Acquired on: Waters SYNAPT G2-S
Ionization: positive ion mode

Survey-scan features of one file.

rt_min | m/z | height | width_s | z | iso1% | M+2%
11.78 | 221.1524 | 1.2e3 | 50 | - | - | -
11.78 | 498.2812 | 1.0e3 | 34 | - | - | -
11.78 | 117.9604 | 8.0e2 | 24 | - | - | -
11.86 | 535.1040 | 1.4e3 | 47 | - | - | -
11.86 | 317.0497 | 1.2e3 | 26 | - | - | -
11.86 | 667.3119 | 1.0e3 | 88 | - | - | -
11.86 | 520.3338 | 7.5e2 | 21 | - | - | -
11.86 | 126.9606 | 6.4e2 | 50 | - | - | -
11.92 | 141.9836 | 1.7e3 | 115 | - | - | -
11.92 | 311.1821 | 1.2e3 | 24 | - | - | -
11.92 | 246.0557 | 7.7e2 | 29 | - | - | -
11.98 | 840.0695 | 1.6e3 | 24 | - | - | -
11.98 | 337.1983 | 1.1e3 | 24 | - | - | -
11.98 | 279.1929 | 1.0e3 | 33 | - | - | -
12.06 | 381.2576 | 1.7e3 | 17 | - | - | -
12.06 | 569.3073 | 8.3e2 | 33 | - | - | -
12.12 | 547.3533 | 1.5e3 | 59 | - | - | -
12.12 | 136.0620 | 1.2e3 | 101 | - | - | -
12.12 | 135.1172 | 1.1e3 | 97 | - | - | -
12.12 | 236.1682 | 8.3e2 | 21 | - | - | -
12.21 | 293.2086 | 1.6e3 | 55 | - | - | -
12.21 | 194.1178 | 1.4e3 | 83 | - | - | -
12.21 | 205.1583 | 1.1e3 | 29 | - | - | -
12.21 | 145.1016 | 9.5e2 | 62 | - | - | -
12.21 | 133.1015 | 8.8e2 | 67 | - | - | -
12.21 | 230.9808 | 7.9e2 | 22 | - | - | -
12.21 | 131.0641 | 7.5e2 | 55 | - | - | -
12.21 | 622.3363 | 7.2e2 | 21 | - | - | -
12.21 | 247.1683 | 5.6e2 | 37 | - | - | -
12.27 | 214.9671 | 1.9e3 | 38 | - | - | -
12.27 | 413.2645 | 1.8e3 | 76 | - | - | -
12.27 | 238.0016 | 1.7e3 | 34 | - | - | -
12.27 | 254.9962 | 1.4e3 | 34 | - | - | -
12.27 | 319.1895 | 1.4e3 | 42 | - | - | -
12.27 | 175.1482 | 1.2e3 | 38 | - | - | -
12.27 | 581.3000 | 1.2e3 | 29 | - | - | -
12.27 | 327.2891 | 1.1e3 | 55 | - | - | -
12.27 | 826.5243 | 1.0e3 | 38 | - | - | -
12.27 | 181.1586 | 6.8e2 | 24 | - | - | -
12.27 | 189.1633 | 6.7e2 | 42 | - | - | -
12.27 | 184.8843 | 6.3e2 | 17 | - | - | -
12.35 | 799.5396 | 1.9e3 | 38 | - | - | -
12.35 | 321.2401 | 1.9e3 | 42 | - | - | -
12.35 | 329.2494 | 1.4e3 | 80 | - | - | -
12.35 | 647.3404 | 1.4e3 | 75 | - | - | -
12.35 | 359.1796 | 1.4e3 | 42 | - | - | -
12.35 | 597.3246 | 1.3e3 | 38 | - | - | -
12.35 | 798.5631 | 9.1e2 | 29 | - | - | -
12.35 | 156.0422 | 7.8e2 | 42 | - | - | -
12.41 | 319.2241 | 1.7e3 | 76 | - | - | -
12.41 | 808.4775 | 1.4e3 | 26 | - | - | -
12.41 | 809.4999 | 1.3e3 | 34 | - | - | -
12.41 | 824.5036 | 1.2e3 | 29 | - | - | -
12.41 | 679.2316 | 1.2e3 | 38 | - | - | -
12.41 | 251.1625 | 1.2e3 | 38 | - | - | -
12.41 | 597.3323 | 1.1e3 | 83 | - | - | -
12.41 | 530.1489 | 1.0e3 | 29 | - | - | -
12.41 | 835.5956 | 9.0e2 | 21 | - | - | -
12.41 | 620.3087 | 8.1e2 | 24 | - | - | -
12.41 | 523.3532 | 7.1e2 | 29 | - | - | -
12.41 | 474.1601 | 6.9e2 | 38 | - | - | -
12.47 | 124.9646 | 1.8e3 | 118 | - | - | -
12.47 | 542.3197 | 1.8e3 | 21 | - | - | -
12.47 | 320.1436 | 1.6e3 | 54 | - | - | -
12.47 | 621.3304 | 1.5e3 | 80 | - | - | -
12.47 | 211.1688 | 1.4e3 | 17 | - | - | -
12.47 | 564.2638 | 1.1e3 | 50 | - | - | -
12.47 | 295.2253 | 1.1e3 | 71 | - | - | -
12.47 | 725.5468 | 1.0e3 | 43 | - | - | -
12.47 | 330.1286 | 9.0e2 | 34 | - | - | -
12.47 | 745.2215 | 8.2e2 | 24 | - | - | -
12.55 | 436.3437 | 1.6e3 | 33 | - | - | -
12.55 | 772.5021 | 1.4e3 | 68 | - | - | -
12.55 | 207.1741 | 1.4e3 | 33 | - | - | -
12.55 | 279.2310 | 1.3e3 | 94 | - | - | -
12.55 | 392.9875 | 1.1e3 | 33 | - | - | -
12.55 | 335.0733 | 9.5e2 | 38 | - | - | -
12.61 | 329.1299 | 2.0e3 | 33 | - | - | -
12.61 | 267.2672 | 1.4e3 | 45 | - | - | -
12.61 | 625.3572 | 1.3e3 | 42 | - | - | -
12.61 | 654.2513 | 1.1e3 | 50 | - | - | -
12.61 | 812.5305 | 1.0e3 | 29 | - | - | -
12.61 | 329.2084 | 9.6e2 | 47 | - | - | -
12.61 | 842.4982 | 9.2e2 | 54 | - | - | -
12.61 | 210.9907 | 8.7e2 | 54 | - | - | -
12.70 | 623.3517 | 1.9e3 | 76 | - | - | -
12.70 | 253.1072 | 1.6e3 | 29 | - | - | -
12.70 | 151.0242 | 1.6e3 | 29 | - | - | -
12.70 | 121.0141 | 1.5e3 | 38 | - | - | -
12.70 | 819.5673 | 1.1e3 | 26 | - | - | -
12.70 | 843.5160 | 9.0e2 | 47 | - | - | -
12.70 | 695.4571 | 7.2e2 | 42 | - | - | -
12.76 | 297.1117 | 1.7e3 | 34 | - | - | -
12.76 | 354.2997 | 1.4e3 | 38 | - | - | -
12.76 | 528.3164 | 1.2e3 | 71 | - | - | -
12.76 | 137.0425 | 1.1e3 | 76 | - | - | -
12.76 | 135.0631 | 1.1e3 | 22 | - | - | -
12.76 | 217.1048 | 9.7e2 | 75 | - | - | -
12.76 | 552.4002 | 9.0e2 | 68 | - | - | -
12.76 | 785.2113 | 8.4e2 | 37 | - | - | -
12.76 | 457.1273 | 7.8e2 | 38 | - | - | -
12.84 | 133.0639 | 2.1e3 | 115 | - | - | -
12.84 | 104.1073 | 1.6e3 | 47 | - | - | -
12.84 | 586.3294 | 1.5e3 | 47 | - | - | -
12.84 | 461.2621 | 1.3e3 | 50 | - | - | -
12.84 | 209.1897 | 1.1e3 | 26 | - | - | -
12.84 | 564.2682 | 9.4e2 | 37 | - | - | -
12.90 | 738.4598 | 1.9e3 | 35 | - | - | -
12.90 | 317.0622 | 1.8e3 | 54 | - | - | -
12.90 | 109.1016 | 1.7e3 | 97 | - | - | -
12.90 | 669.1930 | 1.5e3 | 30 | - | - | -
12.90 | 121.1016 | 1.5e3 | 97 | - | - | -
12.90 | 820.4388 | 1.4e3 | 30 | - | - | -
12.90 | 476.3113 | 1.1e3 | 55 | - | - | -
12.90 | 194.9592 | 9.9e2 | 21 | - | - | -
12.96 | 277.2135 | 2.1e3 | 35 | - | - | -
12.96 | 106.0502 | 1.9e3 | 101 | - | - | -
12.96 | 812.6132 | 1.6e3 | 33 | - | - | -
12.96 | 133.0140 | 1.1e3 | 35 | - | - | -
12.96 | 337.2727 | 1.1e3 | 47 | - | - | -
13.05 | 810.5213 | 2.0e3 | 86 | - | - | -
13.05 | 760.0656 | 1.3e3 | 30 | - | - | -
13.11 | 773.5803 | 2.0e3 | 26 | - | - | -
13.11 | 606.4466 | 1.8e3 | 37 | - | - | -
13.11 | 591.2148 | 1.8e3 | 42 | - | - | -
13.11 | 772.5301 | 1.6e3 | 38 | - | - | -
13.11 | 701.5569 | 1.5e3 | 63 | - | - | -
13.11 | 602.4148 | 1.2e3 | 21 | - | - | -
13.11 | 760.5132 | 1.2e3 | 35 | - | - | -
13.19 | 768.4790 | 2.0e3 | 38 | - | - | -
13.19 | 595.2150 | 1.8e3 | 25 | - | - | -
13.19 | 836.5388 | 1.6e3 | 56 | - | - | -
13.19 | 686.4354 | 1.2e3 | 42 | - | - | -
13.19 | 759.2246 | 1.1e3 | 26 | - | - | -
13.19 | 356.2951 | 1.1e3 | 17 | - | - | -
13.25 | 265.2517 | 1.8e3 | 38 | - | - | -
13.25 | 760.2268 | 1.7e3 | 67 | - | - | -
13.25 | 725.5553 | 1.4e3 | 105 | - | - | -
13.25 | 843.5861 | 1.4e3 | 35 | - | - | -
13.25 | 598.4867 | 1.4e3 | 65 | - | - | -
13.25 | 759.7809 | 1.1e3 | 38 | 3 | 122 | -
13.25 | 758.8775 | 1.1e3 | 39 | - | - | -
13.25 | 286.2202 | 1.1e3 | 60 | - | - | -
13.25 | 628.5350 | 1.1e3 | 30 | - | - | -
13.34 | 726.5032 | 1.8e3 | 39 | - | - | -
13.34 | 809.5064 | 1.7e3 | 30 | - | - | -
13.34 | 839.5578 | 1.5e3 | 68 | - | - | -
13.34 | 759.1383 | 1.4e3 | 30 | 3 | 98 | -
13.34 | 759.9420 | 1.3e3 | 25 | 2 | 109 | -
13.34 | 305.2452 | 1.3e3 | 46 | - | - | -
13.34 | 811.5280 | 1.3e3 | 33 | - | - | -
13.34 | 123.1170 | 1.2e3 | 92 | - | - | -
13.34 | 706.5335 | 1.2e3 | 46 | - | - | -
13.34 | 171.1492 | 1.1e3 | 106 | - | - | -
13.34 | 716.5098 | 1.0e3 | 26 | - | - | -
13.40 | 748.4892 | 2.0e3 | 42 | - | - | -
13.40 | 760.4823 | 1.8e3 | 42 | - | - | -
13.40 | 824.4577 | 1.8e3 | 59 | - | - | -
13.40 | 831.5043 | 1.8e3 | 26 | - | - | -
13.40 | 758.9793 | 1.7e3 | 47 | - | - | -
13.40 | 759.1667 | 1.7e3 | 60 | - | - | -
13.40 | 502.3271 | 1.6e3 | 56 | - | - | -
13.40 | 819.5652 | 1.5e3 | 39 | - | - | -
13.40 | 758.9392 | 1.5e3 | 65 | - | - | -
13.40 | 780.6667 | 1.3e3 | 51 | - | - | -
13.46 | 759.2990 | 1.9e3 | 47 | 3 | 116 | -
13.46 | 760.0442 | 1.7e3 | 60 | - | - | -
13.46 | 759.2105 | 1.6e3 | 30 | - | - | -
13.46 | 758.7547 | 1.5e3 | 47 | - | - | -
13.46 | 714.5002 | 1.5e3 | 21 | - | - | -
13.46 | 763.5818 | 1.4e3 | 55 | - | - | -
13.46 | 759.3289 | 1.4e3 | 52 | - | - | -
13.46 | 759.0798 | 1.2e3 | 51 | - | - | -
13.54 | 757.4729 | 1.3e3 | 51 | - | - | -
13.61 | 808.3112 | 2.1e3 | 34 | 1 | 59 | -
13.61 | 807.2855 | 1.9e3 | 39 | - | - | -
13.61 | 821.5856 | 1.8e3 | 30 | - | - | -
13.61 | 807.1322 | 1.7e3 | 63 | - | - | -
13.61 | 759.9031 | 1.7e3 | 44 | - | - | -
13.61 | 759.9529 | 1.6e3 | 39 | - | - | -
13.61 | 809.2744 | 1.5e3 | 34 | - | - | -
13.61 | 759.7372 | 1.4e3 | 39 | - | - | -
13.61 | 760.1642 | 1.4e3 | 51 | 3 | 94 | -
13.69 | 829.4830 | 2.0e3 | 69 | - | - | -
13.69 | 760.2521 | 1.4e3 | 39 | - | - | -
13.69 | 826.5611 | 1.3e3 | 47 | - | - | -
13.75 | 791.4610 | 1.7e3 | 39 | - | - | -
13.75 | 809.2088 | 1.6e3 | 26 | - | - | -
13.75 | 550.3276 | 1.5e3 | 60 | - | - | -
13.75 | 809.4709 | 1.5e3 | 51 | - | - | -
13.75 | 624.2332 | 1.4e3 | 47 | - | - | -
13.84 | 806.2630 | 1.8e3 | 60 | - | - | -
13.84 | 809.3761 | 1.7e3 | 30 | - | - | -
13.84 | 760.2098 | 1.6e3 | 73 | - | - | -
13.84 | 828.7442 | 1.5e3 | 25 | - | - | -
13.90 | 807.2687 | 1.9e3 | 39 | - | - | -
13.90 | 808.6519 | 1.8e3 | 39 | 2 | 97 | -
13.90 | 724.4849 | 1.8e3 | 34 | - | - | -
13.90 | 806.8824 | 1.7e3 | 35 | - | - | -
13.90 | 806.4104 | 1.6e3 | 17 | - | - | -
